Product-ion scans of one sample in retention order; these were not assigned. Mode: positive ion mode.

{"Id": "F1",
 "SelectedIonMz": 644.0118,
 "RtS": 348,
 "mzs": [644.0071,626.9515,572.0013,527.0175,474.9140,438.8567,382.8950,330.9387,329.2080,302.8838,288.8540,286.8130,198.9615,179.0966],
 "intensities": [1000,115,130,106,120,130,135,101,111,135,139,130,139,159]}

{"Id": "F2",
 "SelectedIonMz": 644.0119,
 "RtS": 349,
 "mzs": [644.0109,641.2109,602.4719,579.3069,565.8557,563.0489,549.6782,548.9169,536.8290,444.2395,419.7892,400.8395,332.9877,208.1222],
 "intensities": [1000,106,69,62,65,56,78,75,56,60,58,58,60,58]}

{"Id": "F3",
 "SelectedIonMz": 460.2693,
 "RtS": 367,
 "mzs": [460.2681,425.5175,416.2284,415.2204,379.2353,362.9258,312.9647,305.9420,297.8908,282.1427,281.1384,271.9991,135.0821,119.0857],
 "intensities": [528,102,148,532,157,102,116,130,116,107,245,120,361,1000]}

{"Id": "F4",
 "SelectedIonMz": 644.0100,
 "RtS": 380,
 "mzs": [644.0141,586.8280,586.2543,556.8386,546.8560,510.6906,493.1630,488.2685,450.1520,401.0387,386.9644,341.2353,340.8422,284.8654],
 "intensities": [1000,77,107,96,77,107,92,74,92,118,88,103,92,165]}

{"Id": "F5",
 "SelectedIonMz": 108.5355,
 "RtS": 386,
 "mzs": [99.0038,98.0143,97.0248,96.0073,95.0136,91.0254,87.0001],
 "intensities": [296,463,667,1000,593,481,519]}

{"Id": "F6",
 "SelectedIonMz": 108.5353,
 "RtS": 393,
 "mzs": [105.0096,99.0134,98.0124,96.0080,95.0076,90.9759,87.0293,87.0036,85.9984,82.0474,77.9990],
 "intensities": [38,48,116,328,41,31,26,1000,48,28,52]}

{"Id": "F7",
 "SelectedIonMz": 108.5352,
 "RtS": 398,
 "mzs": [105.0150,96.0099,95.0270,87.0043],
 "intensities": [707,596,174,1000]}

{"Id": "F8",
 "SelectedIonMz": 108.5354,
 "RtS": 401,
 "mzs": [104.0832,99.9611,98.0331,97.0271,96.0075,87.0042],
 "intensities": [807,355,613,742,1000,709]}

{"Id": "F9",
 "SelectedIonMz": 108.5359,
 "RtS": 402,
 "mzs": [98.6749,98.5570,98.5128,97.5152,96.0204,96.0060,89.5080],
 "intensities": [90,36,1000,78,90,54,208]}

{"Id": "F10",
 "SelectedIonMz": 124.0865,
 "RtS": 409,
 "mzs": [124.0878,124.0372,123.0914],
 "intensities": [1000,77,129]}

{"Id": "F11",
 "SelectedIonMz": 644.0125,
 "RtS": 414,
 "mzs": [644.0065,640.7342,603.7864,598.7138,571.9597,548.3605,537.2346,524.2993,479.2456,473.8592,318.8825,251.0000,150.1370,80.9758],
 "intensities": [1000,103,93,93,86,122,89,113,96,106,116,89,109,96]}

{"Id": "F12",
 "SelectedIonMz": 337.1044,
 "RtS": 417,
 "mzs": [337.1034,291.9543,283.1731,283.0135,279.0346,278.9776,263.8068,260.0460,252.9502,213.0061,212.9300,195.1200,192.9852,174.8970],
 "intensities": [1000,56,40,47,40,61,52,42,54,49,80,59,103,42]}

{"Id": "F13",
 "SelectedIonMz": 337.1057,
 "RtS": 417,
 "mzs": [337.1035,331.2412,327.0226,316.9267,300.0345,293.0595,289.8818,284.9362,276.9731,242.9873,237.1259,175.9774,167.1077,85.1023],
 "intensities": [1000,101,112,83,108,90,126,83,90,112,101,94,97,83]}

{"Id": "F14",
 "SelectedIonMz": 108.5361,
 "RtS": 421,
 "mzs": [106.4601,106.4440,98.5115,89.5074,87.0044,81.0323],
 "intensities": [72,36,1000,78,188,75]}

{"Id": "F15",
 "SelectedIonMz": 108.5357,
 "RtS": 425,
 "mzs": [98.5116,97.5146,96.5155,96.0118,87.0056],
 "intensities": [1000,148,65,72,110]}

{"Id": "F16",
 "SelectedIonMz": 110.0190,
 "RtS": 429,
 "mzs": [104.0148,98.0169,96.0076,87.0040,77.9968],
 "intensities": [374,363,945,1000,308]}

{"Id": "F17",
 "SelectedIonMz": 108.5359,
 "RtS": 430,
 "mzs": [96.0326,96.0070,95.0288,95.0105,87.0031],
 "intensities": [344,1000,344,280,264]}

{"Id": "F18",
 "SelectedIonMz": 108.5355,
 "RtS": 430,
 "mzs": [106.5368,100.3107,98.5118,97.5147,96.5121,96.0050,89.5012,87.0017],
 "intensities": [54,48,1000,37,69,98,98,202]}

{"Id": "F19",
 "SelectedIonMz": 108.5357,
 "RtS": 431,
 "mzs": [105.0111,99.0114,96.0105,95.0119,88.8624,87.0021],
 "intensities": [492,295,1000,558,508,967]}

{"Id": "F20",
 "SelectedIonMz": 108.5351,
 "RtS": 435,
 "mzs": [108.5358,106.5172,104.0184,98.5942,98.5105,96.0094,87.0053],
 "intensities": [78,88,137,52,1000,95,340]}

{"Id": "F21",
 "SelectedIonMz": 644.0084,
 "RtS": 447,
 "mzs": [644.0148,640.9800,621.3625,620.9279,615.8095,549.7978,498.7303,467.1804,454.7750,340.2616,194.9341,123.1007,121.1020,89.0597],
 "intensities": [1000,169,132,107,119,103,95,103,95,144,119,103,132,95]}

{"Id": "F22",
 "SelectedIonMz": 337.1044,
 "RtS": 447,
 "mzs": [337.1039,335.2071,335.1291,332.8506,324.2317,323.8979,319.2821,314.9519,310.9503,238.9309,191.1853,173.0216,140.1406,113.0932],
 "intensities": [1000,84,69,92,99,76,92,84,122,76,118,103,99,103]}

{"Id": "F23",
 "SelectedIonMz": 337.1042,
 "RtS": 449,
 "mzs": [337.1086,324.9225,317.1620,297.9867,297.1827,291.1242,283.2511,263.2307,258.8398,225.0612,214.9845,203.1108,155.1172,123.1167],
 "intensities": [1000,80,63,101,101,98,66,63,84,66,105,181,80,63]}

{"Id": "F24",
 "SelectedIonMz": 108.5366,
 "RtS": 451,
 "mzs": [87.0063,86.0053],
 "intensities": [1000,577]}

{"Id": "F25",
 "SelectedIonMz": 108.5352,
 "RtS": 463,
 "mzs": [106.0145,99.0120,98.0152,97.0965,96.9782,96.0086,89.1109,87.0040],
 "intensities": [71,32,84,45,29,687,76,1000]}

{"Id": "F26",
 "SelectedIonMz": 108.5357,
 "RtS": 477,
 "mzs": [98.5115,97.5098,96.0075,87.0031],
 "intensities": [1000,133,236,281]}

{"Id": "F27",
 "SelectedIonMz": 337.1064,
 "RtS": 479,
 "mzs": [337.1070,335.2659,292.9486,283.1748,273.0976,265.2612,242.9907,232.9550,222.8939,218.9550,146.0274,135.9740,85.0987,83.0812],
 "intensities": [1000,141,107,98,128,111,111,90,150,137,94,94,132,94]}

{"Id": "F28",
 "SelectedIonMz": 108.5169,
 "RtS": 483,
 "mzs": [105.0208,99.0020,96.0108,87.0035],
 "intensities": [500,442,1000,692]}

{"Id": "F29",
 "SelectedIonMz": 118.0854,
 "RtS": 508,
 "mzs": [118.0854,105.0244,103.0188,100.1108,99.0972,75.0549],
 "intensities": [1000,108,92,83,49,65]}

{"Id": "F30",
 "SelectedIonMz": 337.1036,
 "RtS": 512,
 "mzs": [337.1066,319.2786,319.0065,311.0695,308.8545,293.0473,276.8616,276.2083,262.8749,190.8489,151.0647,127.0400,102.0795,78.0654],
 "intensities": [1000,103,89,62,89,55,75,62,58,75,103,103,75,72]}

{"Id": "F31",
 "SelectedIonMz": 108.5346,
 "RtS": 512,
 "mzs": [96.1343,96.0107,87.0014,86.0092],
 "intensities": [200,1000,563,691]}

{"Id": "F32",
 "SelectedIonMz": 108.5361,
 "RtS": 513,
 "mzs": [108.5343,98.6112,98.5106,97.5132,97.0154,96.0108],
 "intensities": [90,85,1000,74,82,131]}

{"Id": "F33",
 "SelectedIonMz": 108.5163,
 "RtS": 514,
 "mzs": [99.0108,97.0214,96.0076,95.0115,87.0034],
 "intensities": [750,833,694,1000,556]}

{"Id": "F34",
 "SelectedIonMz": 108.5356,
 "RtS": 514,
 "mzs": [99.0060,98.0094,96.0110,87.0035,86.0003],
 "intensities": [424,712,1000,458,356]}

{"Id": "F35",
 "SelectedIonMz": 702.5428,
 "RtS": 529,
 "mzs": [702.5505,700.5446,665.9470,605.5339,562.5220,561.5245,462.2946,425.3724,364.2585,340.2948,339.2898,208.0019,184.0724,184.0472],
 "intensities": [570,105,93,148,140,285,96,93,235,125,788,102,1000,105]}

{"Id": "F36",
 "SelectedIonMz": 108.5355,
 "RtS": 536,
 "mzs": [96.0061,87.0028,85.0003],
 "intensities": [265,1000,214]}

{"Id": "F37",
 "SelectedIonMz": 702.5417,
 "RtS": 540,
 "mzs": [702.5507,644.0134,605.5440,562.5353,561.5444,364.2664,339.2873,279.2682,266.2835,184.1040,184.0744,179.0763,136.1189,121.0989],
 "intensities": [676,241,134,138,225,328,1000,206,182,134,905,138,150,285]}

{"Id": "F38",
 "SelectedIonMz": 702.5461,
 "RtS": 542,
 "mzs": [702.5498,606.5580,561.5145,462.2941,426.3288,364.2609,340.2802,340.2319,339.2874,331.2168,279.2645,265.2615,184.0740,97.0985],
 "intensities": [789,78,169,178,97,322,119,89,833,81,111,89,1000,136]}

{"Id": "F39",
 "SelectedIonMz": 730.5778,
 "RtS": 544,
 "mzs": [730.5751,728.5541,591.5709,590.5512,589.5638,587.5432,525.3771,462.3010,392.2964,340.2936,339.2853,337.2686,294.3189,184.0705],
 "intensities": [393,458,259,219,368,189,174,458,279,219,677,254,328,1000]}

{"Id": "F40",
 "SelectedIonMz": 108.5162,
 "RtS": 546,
 "mzs": [104.0370,98.5119,97.5150,97.5000,96.0076,89.5103,87.1646,87.0022],
 "intensities": [106,1000,118,34,354,115,56,270]}

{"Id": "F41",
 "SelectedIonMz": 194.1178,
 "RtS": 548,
 "mzs": [194.1184,191.1287,188.9190,148.8990,135.0462,134.9979,125.9630],
 "intensities": [1000,108,48,96,72,45,57]}

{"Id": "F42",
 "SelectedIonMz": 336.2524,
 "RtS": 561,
 "mzs": [336.2478,312.9280,301.2124,297.0689,267.1644,263.0143,249.1005,225.1266,225.1108,224.1299,223.2053,184.8828,165.0533],
 "intensities": [1000,50,88,61,69,123,92,100,96,414,107,100,80]}

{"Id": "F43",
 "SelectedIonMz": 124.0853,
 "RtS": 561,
 "mzs": [124.0866,116.9713,102.9706],
 "intensities": [1000,52,85]}

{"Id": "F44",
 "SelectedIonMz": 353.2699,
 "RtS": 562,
 "mzs": [353.2675,331.1166,279.1367,257.9942,254.0132,245.2258,191.1242,147.0833,75.0265],
 "intensities": [1000,87,50,58,74,87,149,78,99]}

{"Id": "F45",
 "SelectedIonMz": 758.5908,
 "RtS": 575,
 "mzs": [758.5820,756.6000,617.5935,615.5665,577.5217,420.3074,341.2902,340.2905,339.2916,282.2802,186.0749,185.0808,184.0721,138.0523],
 "intensities": [190,180,48,49,51,51,50,37,262,39,71,41,1000,50]}

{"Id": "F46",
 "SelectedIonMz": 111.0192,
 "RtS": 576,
 "mzs": [109.0759,107.0084,106.0130,100.0219,99.0137,97.0288,97.0100,96.0107,87.0008],
 "intensities": [143,369,310,262,1000,774,298,202,536]}

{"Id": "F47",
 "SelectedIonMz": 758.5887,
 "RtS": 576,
 "mzs": [756.5891,619.6021,421.3304,420.3121,366.1393,340.2974,339.2911,264.2661,185.0763,184.0719,163.1481,124.9968,109.1017,85.1049],
 "intensities": [120,60,56,119,53,83,319,47,59,1000,60,84,47,55]}

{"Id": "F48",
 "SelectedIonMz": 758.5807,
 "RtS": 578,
 "mzs": [758.5718,756.5779,755.5567,754.5898,617.5897,615.5792,421.3301,420.3213,339.2903,338.2738,337.2729,185.0782,184.0733,184.0158],
 "intensities": [354,158,67,84,57,62,87,85,331,66,93,141,1000,69]}

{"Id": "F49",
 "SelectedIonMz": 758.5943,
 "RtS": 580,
 "mzs": [756.5805,619.6047,577.5195,505.8489,420.3168,392.3107,372.2335,339.2866,337.2664,314.2836,274.0968,265.2485,185.0787,184.0723],
 "intensities": [141,70,54,56,69,59,54,349,142,54,55,52,72,1000]}

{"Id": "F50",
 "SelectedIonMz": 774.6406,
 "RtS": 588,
 "mzs": [774.6385,772.6194,771.6116,631.5663,591.5712,339.2877,185.0744,184.0721,124.9961,86.0944],
 "intensities": [645,73,24,21,39,20,72,1000,22,34]}

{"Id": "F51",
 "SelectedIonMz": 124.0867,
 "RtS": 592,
 "mzs": [124.0848,95.0551,83.0627],
 "intensities": [1000,47,50]}

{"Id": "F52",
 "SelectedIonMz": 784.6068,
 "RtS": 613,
 "mzs": [782.6085,782.5618,781.5811,643.5979,605.5521,604.5352,603.5278,462.3022,339.2902,337.2731,306.3017,265.2484,185.0736,184.0737],
 "intensities": [134,114,118,36,382,50,171,38,140,69,40,37,81,1000]}

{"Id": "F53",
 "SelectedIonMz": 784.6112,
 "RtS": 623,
 "mzs": [782.5895,781.5684,644.6022,643.6050,605.5499,603.5314,446.3411,339.2885,338.2817,337.2733,247.2481,185.0757,184.0730,86.0967],
 "intensities": [45,42,38,42,249,73,61,106,39,56,39,49,1000,50]}

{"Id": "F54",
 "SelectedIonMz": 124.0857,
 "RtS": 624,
 "mzs": [124.0852,84.0541],
 "intensities": [1000,61]}

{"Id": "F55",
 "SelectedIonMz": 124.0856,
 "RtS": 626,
 "mzs": [124.0860,115.9614,99.9478,97.0271,81.0408],
 "intensities": [1000,47,55,92,71]}

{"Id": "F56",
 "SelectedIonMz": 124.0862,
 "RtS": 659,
 "mzs": [124.0862,84.0449],
 "intensities": [1000,62]}

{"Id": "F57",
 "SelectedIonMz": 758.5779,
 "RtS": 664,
 "mzs": [758.5714,756.5940,755.5771,619.5999,617.5700,615.5773,420.3257,340.2883,339.2872,337.2771,322.3488,185.0754,184.0728,124.9978],
 "intensities": [359,48,31,44,29,31,70,29,110,65,27,60,1000,32]}

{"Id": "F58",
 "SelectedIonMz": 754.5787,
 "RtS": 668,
 "mzs": [754.5703,752.5557,751.5475,617.5945,616.5754,613.5458,611.5422,420.3243,390.2777,362.2760,361.2746,339.2898,185.0789,184.0727],
 "intensities": [288,210,233,79,105,139,78,95,116,152,291,138,88,1000]}

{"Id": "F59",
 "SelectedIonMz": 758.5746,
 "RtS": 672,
 "mzs": [758.5770,756.5878,755.5831,619.5983,618.5926,617.5813,615.5681,614.5560,613.5564,420.3264,339.2898,337.2758,185.0748,184.0730],
 "intensities": [572,102,97,55,45,58,50,78,48,69,193,45,58,1000]}

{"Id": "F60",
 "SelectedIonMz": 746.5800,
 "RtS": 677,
 "mzs": [744.5894,701.6259,609.5438,606.5507,605.5545,604.5577,603.5400,401.3531,384.3365,361.2681,339.2870,185.0732,184.0732,125.0006],
 "intensities": [221,32,35,43,118,25,48,40,25,69,26,40,1000,62]}

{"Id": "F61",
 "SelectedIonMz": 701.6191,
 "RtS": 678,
 "mzs": [701.6207,684.6168,683.6130,666.6012,665.5953,561.5269,402.3552,401.3524,385.3272,384.3256,364.2571,340.2929,339.2881,184.0722],
 "intensities": [563,196,156,177,339,251,177,420,269,1000,337,146,792,308]}

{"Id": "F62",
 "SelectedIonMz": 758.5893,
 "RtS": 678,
 "mzs": [756.5900,755.5800,618.5780,617.5928,615.5690,614.5563,613.5519,420.3235,340.2917,339.2877,337.2760,185.0780,184.0728,124.9981],
 "intensities": [114,49,38,42,49,76,51,97,46,170,70,51,1000,40]}

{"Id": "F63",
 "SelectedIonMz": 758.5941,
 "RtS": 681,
 "mzs": [756.5890,755.5626,619.5861,618.5948,617.5764,615.5729,614.5588,420.3165,340.2946,339.2888,337.2729,271.9558,185.0745,184.0728],
 "intensities": [83,33,35,45,71,29,65,49,82,179,56,37,53,1000]}

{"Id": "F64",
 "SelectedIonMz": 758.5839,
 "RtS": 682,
 "mzs": [756.5801,755.5779,617.5893,615.5637,614.5626,613.5676,577.5191,420.3218,340.2895,339.2864,337.2727,185.0773,184.0721,125.0013],
 "intensities": [101,100,50,46,44,45,38,58,35,174,60,72,1000,36]}

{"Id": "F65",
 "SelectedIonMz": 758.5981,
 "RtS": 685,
 "mzs": [756.5865,755.5706,617.5933,615.5596,614.5573,577.5142,420.3254,340.2950,339.2832,337.2728,185.0730,184.0724,125.0003,109.1006],
 "intensities": [105,105,61,66,116,49,55,60,162,73,73,1000,47,84]}

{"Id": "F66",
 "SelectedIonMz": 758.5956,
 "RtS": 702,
 "mzs": [758.5901,756.5905,756.5480,755.5731,755.0439,617.5875,614.5692,420.3160,340.2907,339.2878,337.2652,308.2958,185.0772,184.0724],
 "intensities": [233,123,53,125,52,85,90,107,107,132,67,63,51,1000]}

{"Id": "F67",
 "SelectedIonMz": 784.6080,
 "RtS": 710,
 "mzs": [782.6022,781.5958,780.5947,642.5953,641.5774,640.5695,605.5504,603.5350,446.3404,361.2715,339.2902,337.2713,185.0757,184.0729],
 "intensities": [148,112,44,37,60,36,205,215,77,57,160,70,61,1000]}

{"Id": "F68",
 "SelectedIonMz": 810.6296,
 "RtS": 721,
 "mzs": [808.6166,807.6027,671.6432,630.5489,629.5546,339.2880,337.2726,274.0886,264.2679,207.9994,185.0753,184.0731,124.9976,86.0948],
 "intensities": [55,24,25,23,33,28,65,26,33,59,60,1000,47,34]}

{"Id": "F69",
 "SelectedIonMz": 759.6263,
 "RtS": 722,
 "mzs": [759.6179,757.6159,757.5234,756.5826,619.5927,617.5880,615.5679,462.3156,420.3216,340.3009,339.2893,337.2602,185.0796,184.0732],
 "intensities": [112,43,45,80,63,51,54,35,86,62,268,44,57,1000]}

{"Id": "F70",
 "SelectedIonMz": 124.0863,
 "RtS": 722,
 "mzs": [124.0858,115.9639,83.0562],
 "intensities": [1000,12,16]}

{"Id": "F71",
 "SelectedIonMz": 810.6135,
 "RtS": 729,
 "mzs": [808.6094,627.5355,337.2771,207.9995,185.0770,184.0732,124.9994,117.0915,81.0696],
 "intensities": [32,29,40,64,48,1000,30,32,20]}

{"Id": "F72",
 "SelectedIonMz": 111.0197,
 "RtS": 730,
 "mzs": [109.0168,100.0025,97.0096,88.0025],
 "intensities": [425,104,1000,566]}

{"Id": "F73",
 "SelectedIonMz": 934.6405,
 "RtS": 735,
 "mzs": [934.6395,731.4151,675.3478,637.2922,619.2903,581.2358,528.3018,527.3010,472.2393,471.2351,416.1791,415.1756,219.1751,184.0751],
 "intensities": [966,241,249,324,322,716,407,868,448,1000,252,774,780,339]}

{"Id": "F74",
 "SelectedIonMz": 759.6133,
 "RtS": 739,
 "mzs": [759.6107,757.5997,757.5663,756.5853,619.6003,617.5781,615.5711,420.3203,340.2908,339.2896,337.2738,185.0770,184.0724,124.9975],
 "intensities": [150,67,52,112,111,109,81,123,71,286,176,50,1000,49]}

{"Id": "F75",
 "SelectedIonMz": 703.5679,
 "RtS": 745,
 "mzs": [703.5649,701.5160,700.5324,605.5557,564.5385,563.5378,562.5372,561.5278,384.3322,364.2611,339.2908,338.2867,337.2742,184.0723],
 "intensities": [396,69,176,84,72,130,76,227,69,166,341,75,132,1000]}

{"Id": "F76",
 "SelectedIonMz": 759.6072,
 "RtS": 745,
 "mzs": [759.6046,757.5883,757.5519,756.5486,619.6037,617.5831,615.5659,577.5162,420.3217,339.2890,337.2767,185.0790,184.0723,124.9978],
 "intensities": [129,87,93,204,56,93,74,54,80,271,73,62,1000,65]}

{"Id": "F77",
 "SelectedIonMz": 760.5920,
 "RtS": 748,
 "mzs": [760.5903,758.6022,757.5530,756.5606,619.5992,618.5871,617.5839,420.3236,340.2937,339.2884,337.2809,185.0747,184.0732,146.9819],
 "intensities": [227,226,98,42,81,35,38,73,45,150,32,66,1000,106]}

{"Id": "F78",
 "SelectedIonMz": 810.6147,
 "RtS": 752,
 "mzs": [810.6055,808.6271,627.5299,337.2746,264.2711,207.9985,185.0751,184.0733,125.0008],
 "intensities": [177,22,21,52,22,29,51,1000,23]}

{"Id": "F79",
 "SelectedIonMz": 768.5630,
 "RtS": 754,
 "mzs": [627.5366,185.0752,184.0726,124.9992],
 "intensities": [41,38,1000,33]}

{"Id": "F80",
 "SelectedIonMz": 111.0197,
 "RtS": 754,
 "mzs": [109.0191,107.0105,106.0135,98.0119,97.0062,83.0587],
 "intensities": [679,625,741,303,1000,214]}

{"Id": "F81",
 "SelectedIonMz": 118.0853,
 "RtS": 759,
 "mzs": [118.0853,112.9500,94.9440],
 "intensities": [1000,51,49]}

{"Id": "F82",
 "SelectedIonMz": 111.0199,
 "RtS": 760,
 "mzs": [111.0203,109.0200,107.0067,106.0139,101.0056,100.0144,98.0071,97.0087,93.0047,88.0023],
 "intensities": [141,480,71,692,167,126,374,1000,157,642]}

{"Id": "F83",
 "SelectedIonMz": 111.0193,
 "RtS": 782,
 "mzs": [111.0174,109.0190,107.0128,106.0147,99.0129,97.0094,96.9824,92.0478,89.0016,88.0031],
 "intensities": [358,630,194,1000,194,909,261,145,158,339]}

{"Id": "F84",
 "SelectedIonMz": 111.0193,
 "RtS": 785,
 "mzs": [109.0108,107.0161,106.0130,100.0103,98.0088,97.0075,96.8821,88.0030,84.0795],
 "intensities": [251,269,794,171,560,1000,74,200,154]}

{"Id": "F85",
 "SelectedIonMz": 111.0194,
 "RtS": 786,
 "mzs": [109.0783,109.0180,108.8848,106.0956,106.0146,101.0105,98.0062,97.0078,88.0022],
 "intensities": [62,352,153,159,710,182,176,1000,131]}

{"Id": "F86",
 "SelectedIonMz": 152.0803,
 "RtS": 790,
 "mzs": [152.0802,136.0776,135.0558,134.0687,123.0881,111.0930,111.0680,109.0754,95.0848],
 "intensities": [1000,62,98,120,58,55,102,95,71]}

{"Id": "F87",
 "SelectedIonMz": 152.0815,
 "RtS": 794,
 "mzs": [152.0810,110.0999],
 "intensities": [1000,91]}

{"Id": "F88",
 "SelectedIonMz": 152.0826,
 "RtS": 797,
 "mzs": [152.0815,135.1052,125.0856,124.0815,112.0851,112.0485,111.0972,109.0940,109.0743],
 "intensities": [1000,71,131,78,101,82,104,90,93]}

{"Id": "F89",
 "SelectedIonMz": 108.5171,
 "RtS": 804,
 "mzs": [106.0115],
 "intensities": [1000]}

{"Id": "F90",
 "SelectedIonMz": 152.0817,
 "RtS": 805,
 "mzs": [152.0827,137.0682,135.0901,134.0579,111.0673,108.0705],
 "intensities": [1000,108,72,168,104,108]}

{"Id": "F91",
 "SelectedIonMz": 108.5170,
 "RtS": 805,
 "mzs": [106.0115,96.0081],
 "intensities": [689,1000]}

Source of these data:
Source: Homo sapiens
MS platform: maXis
Run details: blank injection
Study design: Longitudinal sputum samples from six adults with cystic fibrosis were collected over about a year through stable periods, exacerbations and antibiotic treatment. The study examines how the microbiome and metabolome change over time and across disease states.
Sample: clinical group: cystic fibrosis; method: Bruker maXis Impact II, C18 reversed-phase LC-MS/MS; material: sputum; extract: ethyl acetate and methanol
Project: Longitudinal CF Sputum Samples
Tags: Cystic Fibrosis
